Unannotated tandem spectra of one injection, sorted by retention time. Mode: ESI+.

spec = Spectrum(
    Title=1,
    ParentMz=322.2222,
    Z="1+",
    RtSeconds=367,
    peak_list={75.0443: 20, 83.0492: 5, 87.0441: 13, 95.0491: 2, 97.0648: 9, 99.0440: 2, 99.0804: 2, 101.0597: 7, 111.0441: 3, 113.0597: 15, 115.0753: 9, 129.0546: 100, 131.0702: 27, 171.1016: 5, 187.0965: 7, 189.1121: 48, 247.1539: 19, 305.1952: 41, 322.2221: 15}
)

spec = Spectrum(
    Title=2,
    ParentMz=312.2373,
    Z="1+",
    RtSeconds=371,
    peak_list={97.0647: 20, 115.0753: 100, 173.1172: 5, 231.1590: 11, 248.1854: 8}
)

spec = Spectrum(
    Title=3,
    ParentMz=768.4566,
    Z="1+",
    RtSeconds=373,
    peak_list={81.0700: 3, 83.0492: 8, 87.0440: 2, 105.0699: 4, 115.0754: 4, 127.0753: 7, 133.0647: 10, 135.0804: 13, 151.0754: 10, 173.0962: 5, 176.1073: 3, 178.1227: 100, 189.0912: 3, 194.1176: 98, 750.4457: 14}
)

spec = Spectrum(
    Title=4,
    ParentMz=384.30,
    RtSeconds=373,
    peak_list={83.0492: 5, 97.0648: 2, 99.0804: 5, 101.0961: 6, 115.0754: 17, 117.0910: 100, 157.1224: 2, 175.1329: 48, 178.1226: 4, 193.1433: 2, 194.1175: 8, 233.1747: 13, 251.1852: 8, 309.2266: 4, 367.2691: 25}
)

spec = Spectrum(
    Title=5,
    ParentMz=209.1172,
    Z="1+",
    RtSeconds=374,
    peak_list={107.0491: 15, 135.0803: 100, 209.1172: 13}
)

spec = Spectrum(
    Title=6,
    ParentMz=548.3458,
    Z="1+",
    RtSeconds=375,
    peak_list={83.0492: 5, 97.0648: 8, 99.0804: 4, 113.0419: 23, 115.0754: 56, 117.0910: 100, 129.0369: 13, 131.0525: 15, 147.0475: 10, 173.1173: 19, 175.1329: 37, 189.0943: 4, 205.0893: 4, 207.1049: 9, 231.1591: 4, 233.1747: 6, 251.1852: 4, 263.1309: 21, 265.1466: 9, 321.1729: 14, 447.3470: 12, 448.3505: 4}
)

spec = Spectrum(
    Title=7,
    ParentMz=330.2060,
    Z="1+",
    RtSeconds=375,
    peak_list={84.0808: 10, 102.0913: 21, 107.0490: 3, 135.0804: 21, 178.1227: 1, 196.1333: 1, 241.1219: 1, 267.1376: 9, 312.1948: 1, 330.2061: 100}
)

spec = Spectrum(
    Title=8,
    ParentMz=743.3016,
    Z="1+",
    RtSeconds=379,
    peak_list={81.0701: 24, 83.0493: 100, 85.0649: 6, 87.0442: 15, 99.0442: 9, 101.0598: 15, 104.9828: 42, 109.0649: 14, 115.0755: 9, 117.0911: 6, 120.9955: 11, 125.0598: 7, 127.0755: 50, 129.0911: 11, 139.0061: 23, 141.0911: 18, 159.1018: 6, 179.0198: 12, 207.0324: 18, 237.0621: 6, 265.0741: 7, 447.3473: 10}
)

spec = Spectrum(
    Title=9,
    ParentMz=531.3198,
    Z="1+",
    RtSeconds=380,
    peak_list={79.0544: 3, 83.0493: 6, 87.0264: 3, 97.0648: 8, 99.0805: 4, 101.0420: 3, 113.0420: 25, 115.0754: 48, 117.0911: 100, 127.0755: 3, 129.0369: 8, 131.0526: 11, 147.0475: 8, 173.1174: 6, 175.1330: 56, 205.0896: 3, 231.1591: 3, 263.1311: 3, 265.1467: 9, 321.1729: 7, 447.3470: 10, 448.3508: 3}
)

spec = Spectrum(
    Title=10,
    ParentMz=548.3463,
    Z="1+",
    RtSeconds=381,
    peak_list={83.0493: 6, 97.0649: 7, 99.0804: 4, 104.9828: 3, 113.0420: 24, 115.0754: 58, 117.0911: 100, 127.0755: 3, 129.0369: 11, 131.0526: 10, 147.0475: 9, 173.1174: 11, 175.1330: 57, 205.0894: 3, 207.1051: 4, 231.1594: 5, 263.1310: 10, 265.1467: 11, 303.1622: 4, 321.1731: 15, 447.3472: 10, 448.3515: 3}
)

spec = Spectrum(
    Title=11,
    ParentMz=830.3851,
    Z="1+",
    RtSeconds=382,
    peak_list={83.0493: 5, 104.9828: 3, 105.0699: 4, 121.0648: 2, 127.0755: 4, 133.0648: 11, 135.0805: 8, 145.0320: 2, 149.0598: 4, 151.0755: 9, 165.0370: 2, 173.0963: 3, 176.1072: 3, 178.1228: 75, 194.1177: 100, 812.3754: 8}
)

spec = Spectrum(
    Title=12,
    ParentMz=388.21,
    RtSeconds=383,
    peak_list={84.0809: 7, 89.0056: 11, 97.0649: 5, 102.0914: 12, 104.9828: 100, 115.0754: 22, 117.0910: 36, 122.9932: 7, 145.0317: 2, 161.0090: 9, 163.0247: 4, 173.0962: 6, 173.1174: 5, 175.1329: 7, 179.0196: 16, 193.0860: 13, 193.1435: 11, 237.0614: 6, 297.1184: 2, 353.1455: 67, 371.1560: 32, 388.2120: 62}
)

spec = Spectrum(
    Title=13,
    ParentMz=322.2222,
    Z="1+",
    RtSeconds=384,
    peak_list={75.0443: 32, 83.0493: 7, 85.0649: 2, 87.0441: 19, 95.0492: 4, 97.0648: 10, 99.0441: 3, 99.0805: 3, 101.0598: 9, 101.0961: 2, 111.0441: 5, 113.0597: 26, 115.0754: 12, 129.0547: 100, 131.0703: 35, 169.0860: 3, 171.1016: 3, 187.0966: 15, 189.1122: 59, 247.1540: 27, 305.1954: 68, 322.2223: 15}
)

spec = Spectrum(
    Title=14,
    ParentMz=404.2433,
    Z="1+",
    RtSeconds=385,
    peak_list={84.0808: 5, 100.0757: 3, 102.0913: 43, 107.0491: 2, 131.0492: 2, 135.0804: 2, 145.0647: 3, 173.0961: 10, 218.1540: 2, 236.1645: 66, 386.2329: 1, 404.2434: 100}
)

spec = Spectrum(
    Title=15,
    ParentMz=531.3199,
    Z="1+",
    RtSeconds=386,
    peak_list={79.0545: 4, 83.0493: 5, 87.0264: 3, 97.0649: 10, 99.0805: 4, 101.0420: 3, 113.0420: 38, 115.0755: 64, 117.0911: 100, 127.0755: 2, 129.0369: 7, 131.0526: 12, 147.0475: 9, 173.1174: 6, 175.1330: 37, 187.0789: 2, 189.0945: 2, 205.0897: 4, 265.1467: 11, 321.1732: 9, 447.3471: 9, 448.3499: 4}
)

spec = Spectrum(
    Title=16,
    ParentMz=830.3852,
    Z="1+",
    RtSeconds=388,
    peak_list={83.0492: 5, 104.9827: 4, 105.0699: 5, 127.0754: 3, 133.0648: 11, 135.0804: 9, 151.0754: 10, 165.0369: 3, 173.0963: 4, 176.1072: 4, 178.1227: 83, 194.1176: 100, 812.3746: 8}
)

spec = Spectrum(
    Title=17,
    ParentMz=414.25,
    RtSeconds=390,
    peak_list={75.0265: 4, 81.0700: 3, 83.0493: 9, 87.0442: 2, 91.0213: 9, 97.0649: 4, 99.0804: 3, 115.0754: 14, 117.0910: 48, 129.0369: 6, 145.0319: 22, 147.0475: 100, 175.1329: 17, 178.1228: 6, 194.1177: 13, 205.0894: 25, 233.1749: 4, 263.1310: 14, 266.1208: 3, 284.1310: 4, 321.1730: 5, 397.2259: 16}
)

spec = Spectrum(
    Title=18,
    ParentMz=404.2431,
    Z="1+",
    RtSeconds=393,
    peak_list={84.0809: 3, 91.0542: 5, 102.0913: 8, 119.0491: 74, 131.0492: 7, 135.0804: 2, 145.0648: 2, 147.0804: 2, 149.0598: 13, 161.0961: 61, 173.0961: 4, 191.1066: 7, 193.0859: 2, 196.1332: 5, 209.1173: 6, 404.2440: 100}
)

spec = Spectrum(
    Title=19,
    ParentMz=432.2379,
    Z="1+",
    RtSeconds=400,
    peak_list={84.0809: 10, 102.0913: 20, 103.0389: 2, 107.0490: 1, 135.0804: 10, 173.0961: 12, 237.1120: 12, 414.2291: 1, 432.2382: 100}
)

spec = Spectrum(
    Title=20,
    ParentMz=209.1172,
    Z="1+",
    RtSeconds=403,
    peak_list={95.0491: 2, 107.0491: 15, 135.0804: 100, 209.1173: 13}
)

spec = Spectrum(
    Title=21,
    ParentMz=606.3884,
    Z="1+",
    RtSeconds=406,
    peak_list={83.0493: 11, 97.0648: 14, 99.0805: 6, 101.0961: 8, 111.0264: 8, 113.0420: 37, 115.0754: 92, 117.0911: 100, 129.0369: 16, 131.0526: 24, 147.0474: 10, 173.1174: 11, 175.1330: 56, 189.0943: 6, 205.0892: 6, 231.1592: 7, 233.1750: 11, 263.1308: 6, 265.1465: 15, 321.1730: 24, 447.3472: 16, 448.3510: 5}
)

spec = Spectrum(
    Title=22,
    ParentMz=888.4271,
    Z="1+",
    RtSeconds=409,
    peak_list={83.0493: 5, 104.9827: 3, 105.0699: 5, 121.0648: 3, 127.0754: 4, 133.0648: 11, 135.0804: 8, 149.0598: 6, 151.0754: 9, 165.0371: 2, 173.0962: 4, 176.1071: 3, 178.1227: 79, 194.1176: 100, 870.4167: 6}
)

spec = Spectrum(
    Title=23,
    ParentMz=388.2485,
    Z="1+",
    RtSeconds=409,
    peak_list={84.0809: 7, 102.0914: 17, 104.9828: 2, 106.9785: 1, 107.0491: 1, 113.0597: 1, 115.0752: 1, 117.0909: 1, 135.0804: 13, 159.0442: 1, 173.0962: 6, 178.9999: 1, 179.0195: 2, 193.1224: 5, 307.1690: 1, 353.1488: 1, 370.2385: 1, 371.1541: 1, 388.2468: 100}
)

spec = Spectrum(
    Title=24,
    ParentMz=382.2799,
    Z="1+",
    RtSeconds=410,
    peak_list={75.0443: 31, 87.0441: 4, 91.0390: 3, 97.0648: 18, 99.0804: 11, 101.0961: 7, 113.0597: 17, 115.0754: 78, 117.0910: 100, 133.0859: 44, 135.1016: 2, 157.1225: 4, 173.1173: 30, 175.1329: 22, 191.1278: 21, 193.1437: 3, 231.1591: 4, 233.1748: 4, 249.1694: 17, 271.1507: 2, 307.2110: 9, 365.2536: 85}
)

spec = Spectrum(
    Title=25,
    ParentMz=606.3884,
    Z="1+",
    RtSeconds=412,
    peak_list={83.0492: 4, 87.0264: 3, 97.0648: 10, 99.0804: 4, 101.0420: 3, 101.0961: 4, 111.0263: 4, 113.0419: 26, 115.0753: 70, 117.0909: 100, 129.0368: 8, 131.0525: 11, 147.0474: 7, 173.1173: 9, 175.1329: 57, 231.1590: 4, 233.1747: 10, 263.1308: 5, 265.1464: 9, 321.1728: 12, 447.3469: 12, 448.3501: 3}
)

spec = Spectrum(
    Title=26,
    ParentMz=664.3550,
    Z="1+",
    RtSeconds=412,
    peak_list={97.0648: 8, 105.0699: 7, 115.0754: 32, 117.0910: 8, 133.0648: 21, 135.0804: 33, 151.0755: 16, 165.0370: 29, 167.0527: 12, 173.0963: 34, 178.1227: 100, 189.0912: 12, 191.1066: 8, 205.0685: 10, 208.1333: 40, 210.0948: 48, 223.0788: 6, 266.1208: 34, 284.1312: 6, 324.1625: 14, 646.3448: 7, 664.3542: 32}
)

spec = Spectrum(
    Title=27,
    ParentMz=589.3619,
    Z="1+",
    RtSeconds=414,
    peak_list={79.0544: 4, 81.0701: 4, 83.0493: 10, 87.0263: 3, 87.0441: 3, 97.0648: 12, 99.0804: 5, 101.0962: 3, 113.0420: 29, 115.0754: 67, 117.0910: 100, 127.0754: 6, 129.0369: 7, 131.0526: 11, 147.0475: 7, 173.1173: 6, 175.1330: 48, 233.1748: 6, 265.1465: 7, 321.1731: 6, 447.3470: 14, 448.3503: 4}
)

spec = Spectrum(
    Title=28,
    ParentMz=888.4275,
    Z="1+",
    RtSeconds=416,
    peak_list={83.0492: 4, 104.9828: 3, 105.0698: 5, 127.0754: 3, 133.0648: 11, 135.0804: 8, 151.0754: 10, 165.0369: 2, 173.0963: 5, 176.1071: 4, 178.1227: 90, 194.1176: 100, 870.4175: 7}
)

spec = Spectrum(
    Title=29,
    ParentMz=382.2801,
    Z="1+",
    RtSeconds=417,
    peak_list={75.0443: 30, 87.0441: 4, 91.0390: 2, 97.0648: 17, 99.0804: 12, 101.0961: 7, 113.0597: 16, 115.0754: 72, 117.0910: 100, 131.0703: 2, 133.0859: 47, 135.1017: 3, 157.1223: 4, 173.1173: 28, 175.1329: 24, 191.1278: 20, 193.1435: 3, 231.1590: 4, 233.1746: 3, 249.1696: 16, 307.2110: 9, 365.2537: 93}
)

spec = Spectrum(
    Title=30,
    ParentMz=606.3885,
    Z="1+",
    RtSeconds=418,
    peak_list={79.0544: 3, 83.0493: 5, 97.0648: 10, 99.0805: 5, 101.0961: 4, 111.0263: 4, 113.0420: 35, 115.0754: 87, 117.0910: 100, 127.0754: 4, 129.0368: 8, 131.0526: 12, 147.0474: 6, 173.1174: 10, 175.1329: 50, 231.1592: 4, 233.1748: 9, 251.1851: 3, 265.1466: 10, 303.1619: 3, 321.1729: 15, 447.3471: 9}
)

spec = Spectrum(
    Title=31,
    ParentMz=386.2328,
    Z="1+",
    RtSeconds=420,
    peak_list={84.0808: 2, 100.0756: 1, 102.0913: 15, 113.0596: 1, 131.0491: 1, 145.0647: 1, 147.0803: 1, 163.0753: 1, 173.0961: 4, 191.1067: 1, 236.1644: 12, 386.2325: 100}
)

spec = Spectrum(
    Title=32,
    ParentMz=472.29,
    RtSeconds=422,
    peak_list={75.0265: 10, 83.0492: 8, 87.0264: 9, 91.0212: 14, 97.0649: 13, 99.0804: 8, 113.0420: 12, 113.0597: 9, 115.0754: 48, 117.0910: 96, 129.0369: 39, 131.0526: 18, 145.0318: 9, 147.0475: 100, 175.1329: 45, 187.0787: 10, 205.0895: 52, 233.1749: 20, 263.1309: 29, 321.1733: 15, 447.3468: 17, 455.2667: 10}
)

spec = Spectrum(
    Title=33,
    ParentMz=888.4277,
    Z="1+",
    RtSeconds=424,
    peak_list={83.0493: 7, 104.9827: 5, 105.0699: 6, 115.0754: 3, 127.0754: 5, 133.0648: 12, 135.0805: 10, 151.0754: 9, 165.0370: 3, 173.0963: 7, 176.1069: 4, 178.1227: 93, 189.0909: 2, 192.1020: 11, 194.1177: 100, 870.4165: 9}
)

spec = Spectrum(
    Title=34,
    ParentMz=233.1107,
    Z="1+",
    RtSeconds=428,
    peak_list={83.0856: 3, 151.0325: 67, 233.1107: 100}
)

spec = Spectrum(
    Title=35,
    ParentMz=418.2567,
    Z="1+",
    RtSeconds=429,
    peak_list={90.9945: 3, 93.0102: 65, 97.0649: 2, 99.0804: 6, 101.0962: 7, 113.0596: 2, 115.0754: 17, 117.0910: 100, 149.0366: 13, 151.0522: 78, 157.1224: 2, 169.0625: 3, 175.1329: 35, 193.1437: 2, 209.0940: 25, 227.1047: 2, 233.1748: 6, 267.1355: 12, 285.1458: 9, 401.2304: 22}
)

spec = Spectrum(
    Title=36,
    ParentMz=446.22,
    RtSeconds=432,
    peak_list={89.0055: 10, 97.0648: 5, 99.0804: 7, 101.0961: 10, 104.9827: 100, 115.0753: 33, 117.0910: 71, 122.9932: 5, 135.1015: 4, 145.0141: 9, 161.0089: 13, 163.0246: 8, 173.1172: 6, 175.1329: 26, 179.0194: 22, 233.1746: 5, 237.0613: 21, 251.1851: 11, 295.1026: 8, 353.1452: 4, 411.1871: 85, 429.1975: 11}
)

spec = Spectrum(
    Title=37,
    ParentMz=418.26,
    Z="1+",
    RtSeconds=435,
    peak_list={90.9945: 2, 93.0102: 47, 97.0648: 2, 99.0804: 6, 101.0961: 6, 113.0597: 2, 115.0754: 16, 117.0910: 100, 149.0365: 9, 151.0522: 52, 157.1225: 3, 175.1329: 36, 209.0940: 16, 233.1748: 9, 267.1355: 10, 401.2304: 19}
)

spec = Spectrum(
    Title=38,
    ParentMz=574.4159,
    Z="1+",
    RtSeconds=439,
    peak_list={75.0443: 8, 81.0700: 4, 83.0492: 13, 87.0441: 4, 97.0648: 7, 99.0804: 7, 101.0960: 5, 113.0596: 8, 115.0754: 38, 117.0910: 100, 127.0753: 7, 131.0702: 3, 133.0859: 13, 173.1173: 13, 175.1329: 42, 191.1278: 8, 233.1747: 9, 249.1697: 6, 307.2107: 6, 447.3469: 15, 448.3511: 4, 557.3903: 9}
)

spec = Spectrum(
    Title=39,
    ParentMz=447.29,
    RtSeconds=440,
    peak_list={89.0056: 5, 104.9827: 55, 105.9860: 8, 115.0754: 17, 116.0787: 7, 117.0910: 47, 118.0943: 19, 161.0090: 7, 162.0123: 3, 163.0247: 3, 173.1173: 4, 175.1329: 12, 176.1363: 10, 179.0195: 7, 180.0227: 4, 237.0614: 5, 238.0644: 6, 251.1852: 4, 252.1885: 6, 412.1904: 65, 430.2009: 10, 447.2931: 100}
)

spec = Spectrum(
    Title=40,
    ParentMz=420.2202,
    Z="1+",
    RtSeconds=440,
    peak_list={84.0808: 13, 89.0056: 2, 102.0913: 25, 104.9827: 3, 107.0491: 2, 113.0596: 1, 115.0753: 6, 117.0909: 8, 120.9776: 2, 135.0804: 25, 136.9547: 12, 154.9653: 3, 173.0961: 10, 175.1329: 2, 193.1434: 2, 210.9915: 2, 225.0944: 4, 269.0331: 2, 281.1412: 2, 313.1129: 2, 385.1174: 3, 420.2205: 100}
)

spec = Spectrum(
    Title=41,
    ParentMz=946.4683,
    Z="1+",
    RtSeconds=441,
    peak_list={81.0700: 2, 83.0492: 5, 104.9828: 3, 105.0699: 6, 127.0754: 3, 133.0648: 12, 135.0804: 8, 151.0754: 10, 173.0962: 5, 176.1072: 4, 178.1227: 99, 194.1176: 100, 928.4570: 5}
)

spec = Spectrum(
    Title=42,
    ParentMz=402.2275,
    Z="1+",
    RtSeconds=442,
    peak_list={84.0808: 11, 91.0541: 1, 102.0913: 22, 119.0855: 1, 147.0804: 2, 173.0961: 11, 207.1016: 24, 279.1372: 1, 339.1596: 1, 384.2169: 1, 402.2275: 100}
)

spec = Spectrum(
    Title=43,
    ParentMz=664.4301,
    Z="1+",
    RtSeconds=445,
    peak_list={79.0544: 3, 81.0700: 3, 83.0493: 4, 87.0264: 3, 97.0648: 11, 99.0804: 5, 101.0961: 5, 111.0263: 5, 113.0419: 25, 115.0754: 73, 117.0910: 100, 129.0369: 6, 131.0525: 10, 147.0475: 5, 173.1172: 7, 175.1329: 55, 231.1592: 3, 233.1748: 15, 265.1465: 5, 321.1728: 6, 447.3470: 13, 448.3508: 4}
)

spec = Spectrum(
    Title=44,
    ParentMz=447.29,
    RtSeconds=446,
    peak_list={89.0056: 10, 104.9828: 85, 105.9871: 13, 115.0754: 32, 116.0787: 14, 117.0910: 87, 118.0943: 36, 161.0090: 11, 163.0246: 6, 173.1174: 8, 174.1206: 6, 175.1329: 21, 176.1363: 17, 179.0195: 12, 180.0225: 6, 237.0613: 6, 238.0644: 7, 251.1852: 6, 252.1886: 9, 412.1904: 100, 430.2010: 17, 447.2931: 77}
)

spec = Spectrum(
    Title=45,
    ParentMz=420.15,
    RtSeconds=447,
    peak_list={84.0808: 8, 86.9899: 7, 89.0055: 12, 102.0913: 16, 104.9827: 19, 113.0596: 9, 115.0753: 49, 117.0910: 100, 120.9776: 17, 135.0804: 15, 136.9548: 96, 154.9653: 23, 173.0961: 7, 173.1172: 16, 175.1328: 18, 193.1434: 20, 210.9915: 15, 269.0330: 13, 281.1412: 15, 313.1130: 17, 385.1172: 31, 403.1279: 13}
)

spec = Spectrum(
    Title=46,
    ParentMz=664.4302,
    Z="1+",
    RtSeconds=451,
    peak_list={79.0544: 3, 81.0700: 4, 83.0492: 8, 87.0263: 3, 87.0441: 4, 97.0648: 10, 99.0804: 5, 101.0961: 5, 113.0419: 29, 115.0754: 66, 117.0910: 100, 127.0754: 6, 129.0368: 8, 131.0525: 10, 147.0474: 6, 173.1173: 7, 175.1329: 46, 233.1747: 12, 265.1465: 8, 321.1729: 11, 447.3468: 12, 448.3507: 4}
)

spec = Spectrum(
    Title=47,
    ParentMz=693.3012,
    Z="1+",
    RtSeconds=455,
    peak_list={81.0700: 29, 83.0493: 100, 85.0649: 8, 87.0441: 25, 89.0056: 11, 97.0648: 7, 99.0440: 9, 101.0597: 14, 104.9827: 58, 109.0649: 11, 113.0419: 12, 115.0754: 11, 127.0754: 62, 129.0369: 7, 129.0910: 15, 141.0910: 21, 147.0474: 35, 159.1017: 11, 179.0195: 61, 205.0892: 13, 235.0462: 11, 447.3477: 10}
)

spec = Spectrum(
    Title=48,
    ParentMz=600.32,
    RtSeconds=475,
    peak_list={81.0700: 4, 83.0493: 17, 87.0442: 4, 104.9828: 4, 107.0493: 3, 115.0754: 5, 117.0911: 51, 127.0754: 7, 133.0648: 3, 135.0805: 58, 173.0962: 11, 173.1174: 6, 191.1063: 3, 194.1176: 3, 207.0840: 3, 209.1174: 100, 225.0944: 8, 263.1093: 11, 413.1783: 4, 431.1882: 4, 447.3474: 7, 494.2572: 3}
)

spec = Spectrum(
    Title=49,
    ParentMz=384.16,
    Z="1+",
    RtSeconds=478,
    peak_list={105.0698: 4, 107.0491: 9, 109.0648: 5, 117.0699: 6, 121.0648: 3, 133.0648: 69, 145.0648: 39, 153.0466: 5, 163.0755: 6, 181.0415: 100, 181.0857: 16, 199.0520: 58}
)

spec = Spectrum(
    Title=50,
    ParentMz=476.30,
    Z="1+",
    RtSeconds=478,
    peak_list={84.0808: 2, 93.0102: 34, 97.0649: 3, 99.0804: 6, 101.0961: 6, 102.0914: 6, 113.0597: 2, 115.0754: 19, 117.0910: 100, 147.0475: 4, 149.0366: 9, 151.0522: 42, 157.1224: 3, 173.0966: 3, 175.1330: 44, 209.0940: 12, 233.1749: 11, 267.1355: 9, 285.1457: 4, 447.3469: 16, 448.3503: 5, 459.2724: 9}
)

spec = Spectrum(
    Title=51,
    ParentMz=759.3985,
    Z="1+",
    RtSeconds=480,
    peak_list={81.0701: 30, 83.0493: 81, 85.0649: 6, 87.0441: 22, 99.0440: 9, 101.0597: 9, 107.0491: 5, 109.0650: 8, 127.0754: 73, 129.0911: 17, 135.0805: 75, 141.0910: 25, 159.1016: 11, 173.0963: 12, 209.1173: 100, 215.1280: 6, 217.1436: 8, 235.1541: 5, 263.1098: 10, 273.1695: 5, 293.1955: 7, 447.3465: 8}
)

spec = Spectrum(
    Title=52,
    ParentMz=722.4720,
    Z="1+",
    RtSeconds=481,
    peak_list={81.0700: 4, 83.0492: 8, 87.0263: 3, 87.0442: 4, 97.0648: 11, 99.0804: 6, 101.0961: 6, 111.0263: 4, 113.0419: 24, 115.0754: 69, 117.0910: 100, 127.0754: 6, 129.0367: 5, 131.0526: 9, 147.0473: 4, 173.1173: 6, 175.1329: 51, 233.1748: 18, 265.1456: 4, 321.1721: 4, 447.3470: 13, 448.3504: 4}
)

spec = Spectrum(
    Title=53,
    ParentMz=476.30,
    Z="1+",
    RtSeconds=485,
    peak_list={81.0700: 4, 83.0492: 5, 84.0809: 14, 93.0102: 30, 97.0648: 5, 99.0805: 10, 101.0961: 9, 102.0914: 33, 115.0754: 25, 117.0910: 100, 147.0475: 26, 149.0365: 13, 151.0521: 36, 157.1223: 5, 173.0963: 14, 175.1329: 35, 209.0942: 10, 233.1748: 13, 267.1357: 11, 447.3469: 20, 448.3502: 6, 459.2732: 9}
)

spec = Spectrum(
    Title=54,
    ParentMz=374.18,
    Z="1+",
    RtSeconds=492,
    peak_list={89.0056: 7, 97.0648: 3, 99.0805: 3, 101.0420: 4, 115.0754: 15, 117.0910: 96, 129.0369: 5, 147.0475: 26, 149.0186: 4, 151.0345: 4, 162.9979: 4, 165.0137: 100, 175.1329: 28, 183.0241: 19, 205.0894: 35, 223.0556: 16, 241.0660: 13, 263.1307: 5, 281.0968: 10, 321.1727: 25, 339.1396: 5, 357.1500: 47}
)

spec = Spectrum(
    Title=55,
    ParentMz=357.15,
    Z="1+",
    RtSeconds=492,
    peak_list={89.0056: 12, 97.0649: 5, 101.0421: 6, 108.9874: 6, 109.0648: 6, 110.0682: 5, 113.0419: 4, 115.0754: 18, 117.0910: 63, 129.0368: 5, 147.0475: 21, 149.0187: 8, 151.0344: 7, 153.0910: 5, 154.0944: 6, 165.0137: 100, 175.1330: 10, 183.0243: 16, 205.0896: 20, 223.0557: 11, 241.0666: 5, 321.1729: 7}
)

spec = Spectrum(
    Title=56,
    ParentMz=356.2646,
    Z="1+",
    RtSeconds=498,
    peak_list={81.0700: 4, 85.0648: 6, 87.0441: 5, 89.0597: 28, 95.0491: 14, 97.0647: 4, 99.0804: 15, 109.0648: 92, 111.0804: 14, 113.0596: 7, 115.0753: 9, 117.0909: 12, 127.0753: 100, 131.1066: 4, 141.0909: 34, 153.0910: 81, 159.1015: 18, 171.1013: 3, 185.1172: 10, 211.1329: 9, 243.1589: 42, 260.1853: 7}
)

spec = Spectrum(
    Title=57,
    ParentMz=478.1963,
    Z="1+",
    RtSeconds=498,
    peak_list={86.9900: 3, 87.0441: 4, 89.0056: 5, 97.0648: 5, 99.0804: 4, 104.9827: 8, 113.0597: 6, 115.0754: 32, 117.0910: 100, 120.9777: 7, 136.9548: 42, 154.9654: 9, 173.1173: 18, 175.1329: 21, 210.9916: 5, 213.0072: 4, 251.1853: 4, 269.0331: 8, 327.0751: 3, 443.1591: 6, 447.3470: 12, 448.3508: 3}
)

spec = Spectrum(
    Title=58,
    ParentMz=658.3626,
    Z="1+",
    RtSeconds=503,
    peak_list={83.0492: 3, 107.0490: 3, 115.0754: 11, 117.0910: 30, 135.0804: 50, 173.0961: 8, 175.1329: 22, 191.1067: 3, 207.0842: 2, 209.1173: 100, 225.0944: 4, 263.1096: 10, 413.1782: 3, 431.1890: 4, 447.3469: 5}
)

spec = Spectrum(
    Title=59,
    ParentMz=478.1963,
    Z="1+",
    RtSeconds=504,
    peak_list={86.9899: 3, 87.0440: 3, 89.0056: 5, 97.0648: 4, 99.0804: 3, 104.9827: 7, 113.0597: 4, 115.0754: 31, 117.0910: 100, 120.9776: 7, 136.9548: 35, 154.9653: 8, 173.1172: 16, 175.1329: 24, 210.9915: 6, 213.0074: 3, 269.0330: 6, 327.0753: 3, 385.1170: 3, 443.1590: 5, 447.3468: 9, 448.3508: 3}
)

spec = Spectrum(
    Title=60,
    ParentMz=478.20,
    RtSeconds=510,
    peak_list={81.0700: 3, 83.0493: 7, 87.0441: 3, 89.0055: 3, 97.0648: 5, 99.0806: 4, 104.9828: 8, 113.0596: 5, 115.0754: 35, 117.0910: 100, 120.9777: 4, 136.9548: 28, 154.9655: 8, 173.1174: 20, 175.1329: 21, 210.9916: 7, 213.0067: 3, 269.0330: 6, 385.1174: 4, 443.1561: 3, 447.3472: 17, 448.3504: 5}
)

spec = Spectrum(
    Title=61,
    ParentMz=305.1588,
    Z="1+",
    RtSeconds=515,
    peak_list={111.0076: 5, 129.0181: 100, 139.0025: 15, 147.0287: 3, 157.0131: 15, 185.0807: 35}
)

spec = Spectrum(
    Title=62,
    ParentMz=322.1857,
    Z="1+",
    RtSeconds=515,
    peak_list={111.0075: 3, 129.0181: 100, 139.0025: 10, 147.0287: 4, 157.0131: 15, 185.0807: 70, 203.0912: 9, 213.0756: 2, 231.0862: 3, 259.1536: 7}
)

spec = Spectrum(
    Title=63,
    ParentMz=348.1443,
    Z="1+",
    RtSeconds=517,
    peak_list={107.0492: 11, 135.0807: 2, 165.0548: 100, 179.0703: 30, 348.1449: 5}
)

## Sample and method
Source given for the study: environmental samples
Mass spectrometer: Q Exactive
Preparation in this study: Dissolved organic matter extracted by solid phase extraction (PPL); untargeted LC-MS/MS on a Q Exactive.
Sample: setting: coral reef incubation experiment; extract: solid phase extraction PPL; material: coral reef dissolved organic matter (PPL extract)
Dataset: Coral reef DOM - REACTOME Hawaii 2017
Keywords: Coral, Incubation, Marine DOM
MassIVE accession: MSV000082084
